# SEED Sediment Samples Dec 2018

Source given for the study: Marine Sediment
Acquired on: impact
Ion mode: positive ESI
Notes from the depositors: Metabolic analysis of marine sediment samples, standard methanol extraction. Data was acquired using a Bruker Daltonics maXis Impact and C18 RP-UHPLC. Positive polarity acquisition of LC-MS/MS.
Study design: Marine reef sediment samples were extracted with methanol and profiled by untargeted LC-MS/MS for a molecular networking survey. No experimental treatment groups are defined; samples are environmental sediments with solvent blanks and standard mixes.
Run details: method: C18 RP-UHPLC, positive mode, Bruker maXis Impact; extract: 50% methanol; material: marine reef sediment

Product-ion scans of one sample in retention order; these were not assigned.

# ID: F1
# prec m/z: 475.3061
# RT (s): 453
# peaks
475.307 100
200.952 2
147.102 2
90.977 2
103.077 1

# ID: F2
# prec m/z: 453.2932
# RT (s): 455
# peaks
453.293 100
147.100 2

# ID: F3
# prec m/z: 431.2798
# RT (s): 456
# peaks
431.279 100
90.979 12
158.962 10
411.307 4

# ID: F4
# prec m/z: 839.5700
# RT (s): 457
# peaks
839.572 100
226.951 2
158.963 1

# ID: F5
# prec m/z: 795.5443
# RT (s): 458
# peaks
795.544 100

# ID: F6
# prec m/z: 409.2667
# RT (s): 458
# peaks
409.268 100
80.950 33

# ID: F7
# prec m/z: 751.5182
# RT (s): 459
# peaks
751.518 100

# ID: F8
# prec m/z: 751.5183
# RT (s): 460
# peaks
751.519 100

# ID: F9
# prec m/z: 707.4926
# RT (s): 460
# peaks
707.492 100
707.343 1

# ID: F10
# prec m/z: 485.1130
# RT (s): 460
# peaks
485.112 100
90.978 3

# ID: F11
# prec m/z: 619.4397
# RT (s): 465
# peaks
619.440 100
540.006 9
477.990 3
558.018 3
393.971 2
475.993 2
455.988 1
413.978 1
331.953 1
415.973 1

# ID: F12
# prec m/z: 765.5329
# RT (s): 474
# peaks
765.534 100
226.952 18
158.963 4
200.946 4
362.922 4
218.919 4

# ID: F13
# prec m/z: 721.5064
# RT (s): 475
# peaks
721.505 100
200.950 4
128.954 3
307.268 3
158.964 3
242.937 2
226.950 2
310.936 2

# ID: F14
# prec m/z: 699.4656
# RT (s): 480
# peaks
699.464 100
226.951 11
158.963 7
200.957 3

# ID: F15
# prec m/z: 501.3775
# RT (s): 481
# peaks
501.375 100
158.965 14
90.978 10
226.951 8
128.953 3

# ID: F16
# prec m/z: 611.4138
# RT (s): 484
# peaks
611.411 100
200.953 27
158.964 4
226.948 3
336.924 3

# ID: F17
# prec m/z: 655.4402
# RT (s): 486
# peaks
655.442 100
200.953 6
128.954 2

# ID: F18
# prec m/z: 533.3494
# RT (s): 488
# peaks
533.347 100
200.951 12
531.385 5
158.964 4
128.952 3

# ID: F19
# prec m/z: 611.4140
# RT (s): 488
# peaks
611.413 100
200.953 21
336.925 4
216.924 3
226.952 3

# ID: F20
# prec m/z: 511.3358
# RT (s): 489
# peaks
511.335 100
128.954 4
283.262 2

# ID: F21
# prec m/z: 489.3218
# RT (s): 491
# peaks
489.322 100
487.357 9
158.966 5
226.954 4
80.948 3
218.924 3

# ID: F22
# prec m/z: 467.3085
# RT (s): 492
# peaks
467.308 100
465.234 3
128.956 3

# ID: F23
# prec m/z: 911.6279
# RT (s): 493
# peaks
911.622 100
226.952 24
200.950 11
158.966 9
640.841 6
216.918 4

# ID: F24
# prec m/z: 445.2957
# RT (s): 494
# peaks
445.296 100
128.953 8

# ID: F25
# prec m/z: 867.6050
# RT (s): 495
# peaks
867.602 100
158.966 3
226.953 3
216.922 2
200.950 1
326.893 1
394.905 1

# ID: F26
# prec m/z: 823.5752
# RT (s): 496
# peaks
823.575 100
226.951 1

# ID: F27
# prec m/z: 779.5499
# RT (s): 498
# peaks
779.550 100

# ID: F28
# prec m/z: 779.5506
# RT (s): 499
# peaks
779.549 100
401.300 5
216.923 2
310.931 2
511.285 2
158.965 2
226.950 1

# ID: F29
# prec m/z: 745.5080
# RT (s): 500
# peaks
745.508 100
200.952 2
336.928 1
216.924 1

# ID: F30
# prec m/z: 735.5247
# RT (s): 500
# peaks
735.523 100

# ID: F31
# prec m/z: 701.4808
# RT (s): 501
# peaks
701.481 100
226.949 1

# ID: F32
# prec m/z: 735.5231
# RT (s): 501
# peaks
735.523 100
200.951 2
226.954 1
401.299 1
158.962 1

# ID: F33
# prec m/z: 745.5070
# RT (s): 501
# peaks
745.507 100
200.952 31
336.927 20
226.953 17
158.965 9
216.924 6
404.914 6
462.892 4
280.892 3

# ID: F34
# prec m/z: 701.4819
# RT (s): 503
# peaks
701.482 100
226.950 17
158.964 5
441.188 4
200.949 3
430.917 3
362.931 2

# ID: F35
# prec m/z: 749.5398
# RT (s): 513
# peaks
749.539 100
226.951 6
216.922 6
200.955 3
158.963 2
352.899 2
386.246 1

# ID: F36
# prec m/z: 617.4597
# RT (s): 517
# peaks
617.460 100
540.005 24
477.988 11
558.018 8
475.994 6
455.988 5
393.970 4
331.953 4
415.976 4
413.976 3

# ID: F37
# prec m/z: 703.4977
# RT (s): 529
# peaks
703.497 100
226.951 11
362.924 3
158.962 3
200.954 2
699.979 1
90.980 1
362.845 1
234.907 1
294.935 1

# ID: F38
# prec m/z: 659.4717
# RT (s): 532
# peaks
659.475 100
226.954 8
320.869 7
158.966 6
200.952 5
128.954 5
184.892 5

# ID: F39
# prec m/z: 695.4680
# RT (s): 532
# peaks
695.471 100
226.953 6
158.965 3
216.922 2
693.451 2
352.902 1
218.921 1
693.402 1
200.949 1
90.975 1

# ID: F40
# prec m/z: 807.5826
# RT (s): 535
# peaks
807.581 100
200.952 16
158.965 13
226.953 11
216.926 6
368.891 5
336.924 5

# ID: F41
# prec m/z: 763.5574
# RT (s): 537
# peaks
763.554 100
226.951 8
158.964 3
216.922 3
352.898 2
200.953 1
420.883 1
218.920 1
430.904 1
242.944 1

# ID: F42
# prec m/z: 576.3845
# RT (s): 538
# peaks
576.386 100
184.888 9
90.977 6

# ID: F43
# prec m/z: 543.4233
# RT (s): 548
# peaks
543.424 100
200.952 17
158.962 3
184.888 2
226.877 2
256.265 2
252.877 2
64.980 2
226.951 1
283.266 1

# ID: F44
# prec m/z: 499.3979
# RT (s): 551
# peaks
499.397 100
158.965 16
226.950 15
90.977 13
184.889 7
252.876 2

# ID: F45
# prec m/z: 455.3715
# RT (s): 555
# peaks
455.370 100
184.888 16
185.888 4
80.949 3

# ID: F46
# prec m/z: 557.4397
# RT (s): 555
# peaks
557.438 100
158.965 12
216.922 12
226.953 8
218.918 4
184.890 4
554.886 3
90.978 3
554.385 3
64.978 2

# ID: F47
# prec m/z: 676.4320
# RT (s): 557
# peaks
200.953 100
336.929 28
676.438 24
226.951 8
216.921 8
158.962 6
218.920 6
64.978 5
404.913 4

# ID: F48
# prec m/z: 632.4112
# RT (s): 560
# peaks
632.412 100
226.952 35
158.964 16
200.952 8
294.861 8
227.204 6
362.855 6
226.878 5
244.846 3
294.935 3

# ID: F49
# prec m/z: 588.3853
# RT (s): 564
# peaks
588.384 100
216.922 4
200.952 4
226.950 3
252.874 3
227.202 3
320.865 2
158.962 2
318.867 2
185.886 1

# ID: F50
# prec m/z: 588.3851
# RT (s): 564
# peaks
588.386 100
200.952 14
252.875 11
184.889 9
226.950 8
320.862 4
90.976 3
158.963 3
216.928 3
190.924 3

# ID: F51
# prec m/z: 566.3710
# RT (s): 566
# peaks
566.370 100
226.951 39
158.963 26
90.977 11
184.890 4
200.951 3
294.868 3
226.877 3
310.313 2
283.263 2

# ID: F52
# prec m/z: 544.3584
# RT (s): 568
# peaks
544.358 100
200.952 9
216.922 6
226.875 5
90.978 4
64.979 4
158.964 4
252.878 4
320.862 3
184.890 3

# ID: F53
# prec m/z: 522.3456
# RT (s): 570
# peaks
522.345 100
184.888 31
252.874 23
158.965 9
320.860 7
200.950 6

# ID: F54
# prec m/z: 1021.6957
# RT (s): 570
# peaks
1021.700 100
226.952 7
158.964 4
200.953 2
378.912 1
682.829 1
582.875 1
140.070 1
1018.659 1
227.203 1

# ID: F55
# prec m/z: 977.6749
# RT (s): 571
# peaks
977.674 100
226.951 3
430.910 1
158.965 1
362.924 1
368.884 1

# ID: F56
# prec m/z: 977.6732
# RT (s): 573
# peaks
977.674 100
226.951 9
430.911 3
200.950 3
362.930 2
158.965 2
90.977 2
216.922 1
404.914 1
368.885 1

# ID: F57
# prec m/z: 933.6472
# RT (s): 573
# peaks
933.649 100
226.950 1

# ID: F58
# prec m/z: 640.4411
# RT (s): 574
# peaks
640.445 100
200.952 39
311.295 24
283.264 13
226.951 12
637.137 10
158.964 8
638.140 8
638.608 7
284.265 7

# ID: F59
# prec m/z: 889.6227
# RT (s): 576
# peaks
889.622 100
226.951 1

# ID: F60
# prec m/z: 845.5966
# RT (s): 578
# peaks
845.596 100

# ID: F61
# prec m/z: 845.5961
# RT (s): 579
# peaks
845.597 100
200.952 1

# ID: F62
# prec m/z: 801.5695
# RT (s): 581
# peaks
801.570 100

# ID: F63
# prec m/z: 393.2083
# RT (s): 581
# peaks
393.210 100
90.977 13
158.960 4
226.949 4
184.891 3

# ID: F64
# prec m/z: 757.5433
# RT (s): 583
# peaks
757.544 100
226.952 1

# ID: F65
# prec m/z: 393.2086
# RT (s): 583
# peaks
393.209 100
158.964 15
226.951 9
391.190 8
90.977 7

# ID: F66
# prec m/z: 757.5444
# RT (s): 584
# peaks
757.544 100

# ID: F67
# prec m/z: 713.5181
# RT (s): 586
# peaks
713.518 100

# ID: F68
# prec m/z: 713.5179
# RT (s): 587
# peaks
713.518 100

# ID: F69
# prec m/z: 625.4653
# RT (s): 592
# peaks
625.466 100
622.029 11
623.033 3
540.004 1
226.952 1
477.989 1

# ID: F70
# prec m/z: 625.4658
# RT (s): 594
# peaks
625.466 100
622.029 45
623.033 11
540.006 6
226.952 2
558.018 2
477.989 2
216.924 2
158.965 2

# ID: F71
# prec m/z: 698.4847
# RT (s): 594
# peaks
226.952 100
698.487 65
158.965 27
200.953 9
90.978 8
362.924 8
218.918 7
216.923 5
294.940 4
430.916 4

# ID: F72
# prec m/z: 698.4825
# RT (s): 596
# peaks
226.950 100
698.487 84
158.964 36
200.953 18
362.924 14
90.978 11
430.920 6
294.942 5
394.893 4
294.875 4

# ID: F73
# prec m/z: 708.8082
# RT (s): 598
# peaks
200.951 100
336.927 32
226.952 25
707.169 21
216.921 17
158.965 14
242.942 9
569.385 8
378.919 8
310.927 7

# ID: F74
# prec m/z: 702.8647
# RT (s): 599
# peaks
226.952 100
158.965 27
362.925 12
90.978 9
200.952 9
430.913 6
699.481 6
294.939 5
227.953 4
569.380 4

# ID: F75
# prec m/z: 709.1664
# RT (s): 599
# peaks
200.952 100
709.167 59
336.930 31
226.952 29
707.163 28
216.921 19
158.965 16
707.478 10
174.952 10
232.909 9

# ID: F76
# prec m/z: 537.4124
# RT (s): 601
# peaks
537.413 100
200.952 18
311.296 7
256.265 6
283.265 4
284.290 3
282.281 2
257.267 1
158.965 1
88.077 1

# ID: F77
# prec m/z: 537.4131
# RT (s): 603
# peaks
200.953 100
256.264 40
311.298 19
284.293 14
282.278 11
283.266 11
537.419 10
226.954 10
158.962 7
274.271 6

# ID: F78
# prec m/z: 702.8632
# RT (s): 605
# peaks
226.951 100
158.963 21
362.928 15
200.951 10
90.977 6
294.937 5
227.955 4
430.912 4

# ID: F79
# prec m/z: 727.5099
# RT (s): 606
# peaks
727.507 100
226.953 54
216.922 37
158.963 33
685.438 30
200.953 23
320.863 22
388.852 20
90.978 14
336.927 11

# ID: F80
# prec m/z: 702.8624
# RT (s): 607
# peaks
226.952 100
158.964 32
362.925 18
200.953 15
90.978 8
227.953 4
294.939 4
430.909 4

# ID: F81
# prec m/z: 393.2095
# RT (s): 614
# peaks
393.210 100
90.976 14
158.963 5
226.950 3
324.166 3

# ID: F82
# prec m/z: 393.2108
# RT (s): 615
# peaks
393.209 100
158.964 13
90.977 6
226.951 4

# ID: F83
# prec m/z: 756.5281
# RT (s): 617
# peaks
226.951 100
756.524 58
216.923 46
158.964 29
352.895 18
200.954 17
218.922 14
420.891 12
362.927 7
430.918 5

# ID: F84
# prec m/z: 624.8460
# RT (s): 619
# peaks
622.029 100
623.032 17
540.006 11
226.951 10
477.993 5
216.922 5
158.965 5
558.016 4
455.990 3

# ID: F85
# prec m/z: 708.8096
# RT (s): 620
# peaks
200.952 100
226.949 38
336.926 21
707.171 20
158.963 18
174.954 18
310.840 9
216.920 8
90.977 8
310.930 7

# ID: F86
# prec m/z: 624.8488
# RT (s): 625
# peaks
622.030 100
623.034 16
540.006 13
226.952 12
216.923 6
158.964 4
558.016 4
477.987 3

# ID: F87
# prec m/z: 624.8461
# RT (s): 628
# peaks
622.029 100
623.033 16
226.951 10
540.007 8
216.923 8
158.965 5

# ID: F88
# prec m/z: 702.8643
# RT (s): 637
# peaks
226.951 100
158.963 19
362.926 16
227.953 7
200.951 6
294.939 5
90.978 4

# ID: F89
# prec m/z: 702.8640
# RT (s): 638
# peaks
226.951 100
158.964 32
362.925 12
90.978 8
430.916 6
200.953 5
294.938 4
227.957 4

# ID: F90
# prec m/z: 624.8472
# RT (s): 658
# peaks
622.029 100
623.033 17
226.951 17
216.923 14
540.006 11
158.964 8
218.921 5
90.976 4
477.991 4
558.013 4

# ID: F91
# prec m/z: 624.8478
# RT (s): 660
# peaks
622.028 100
226.952 23
623.032 17
216.923 13
540.008 10
158.965 8
218.919 4
558.015 4
477.987 4
455.987 3

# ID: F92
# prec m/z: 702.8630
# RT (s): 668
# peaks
226.951 100
158.964 22
362.926 13
90.977 6
294.939 4
227.956 4
430.914 3
200.952 3

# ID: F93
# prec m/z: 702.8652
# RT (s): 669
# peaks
226.952 100
158.964 24
362.926 15
90.976 7
227.955 6
430.919 6
294.936 4

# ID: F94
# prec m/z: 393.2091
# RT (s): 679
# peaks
393.209 100
90.978 13
158.966 8
391.186 5

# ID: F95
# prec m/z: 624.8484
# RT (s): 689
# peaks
622.029 100
226.951 21
623.033 14
216.923 11
158.964 9
540.008 8
558.018 4
90.978 4
200.952 4
218.920 3

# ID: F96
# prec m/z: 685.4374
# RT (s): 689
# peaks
685.434 100
226.952 31
158.964 19
216.924 15
200.954 7
218.921 6
90.977 4
206.895 3
352.900 3
410.849 2

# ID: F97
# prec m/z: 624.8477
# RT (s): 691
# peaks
622.029 100
226.951 25
623.032 19
216.924 15
158.964 11
540.007 10
218.919 6
477.989 6
90.978 5
200.952 4

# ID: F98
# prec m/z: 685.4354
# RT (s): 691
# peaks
685.435 100
226.951 20
216.922 11
158.962 10
218.920 8
200.954 6
90.976 5
336.930 4
190.925 3
410.852 3

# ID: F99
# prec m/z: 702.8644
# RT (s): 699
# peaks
226.952 100
158.964 25
362.927 14
90.977 7
294.938 5
430.911 5
227.955 4

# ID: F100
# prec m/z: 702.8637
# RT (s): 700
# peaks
226.952 100
158.964 22
362.925 15
90.978 7
294.941 6
227.956 6
430.914 6

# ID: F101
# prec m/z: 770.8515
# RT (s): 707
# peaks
226.951 100
362.926 26
158.964 22
430.914 14
294.939 8
90.978 6
227.953 4

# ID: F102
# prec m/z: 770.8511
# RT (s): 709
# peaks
226.952 100
362.925 21
158.965 16
430.914 10
294.939 8
90.977 3

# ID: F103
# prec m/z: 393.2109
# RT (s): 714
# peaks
393.209 100
90.977 11
149.026 7
391.195 7
190.971 4
226.954 4

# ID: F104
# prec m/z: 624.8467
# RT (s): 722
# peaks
622.029 100
623.034 17
226.951 14
540.008 9
216.921 8
158.963 5
200.953 5
90.977 5
477.988 5
558.017 4

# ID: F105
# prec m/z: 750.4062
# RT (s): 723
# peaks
709.381 100
711.381 52
710.386 45
712.384 18
226.952 5
713.390 4
216.922 4

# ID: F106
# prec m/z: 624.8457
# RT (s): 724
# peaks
622.029 100
623.033 15
540.006 11
226.951 11
216.922 8
477.991 5
158.963 5
558.016 5
200.952 3
475.991 3

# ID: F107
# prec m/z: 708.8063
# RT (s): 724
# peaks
200.952 100
226.951 56
336.923 21
158.964 18
216.919 14
707.174 9
218.919 8
242.939 6
243.942 6
90.977 6

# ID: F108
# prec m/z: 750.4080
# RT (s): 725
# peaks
709.381 100
711.381 53
710.385 52
712.383 18
226.951 6
216.924 4

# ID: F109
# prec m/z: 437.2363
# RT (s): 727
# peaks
437.236 100
184.889 14
185.889 5
252.879 5
371.162 3
90.976 3
435.216 3

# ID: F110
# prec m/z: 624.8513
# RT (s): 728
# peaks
622.028 100
623.033 14
540.006 12
226.951 5
477.991 5
558.015 4
200.952 3
216.923 3

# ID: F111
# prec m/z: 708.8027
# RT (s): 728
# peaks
200.953 100
226.950 30
336.927 24
232.913 18
368.896 16
216.923 16
242.942 12
158.965 12
310.927 9
64.979 9

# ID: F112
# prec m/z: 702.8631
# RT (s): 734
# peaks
226.952 100
158.964 23
362.925 16
90.978 7
430.914 5
227.953 5
294.940 5
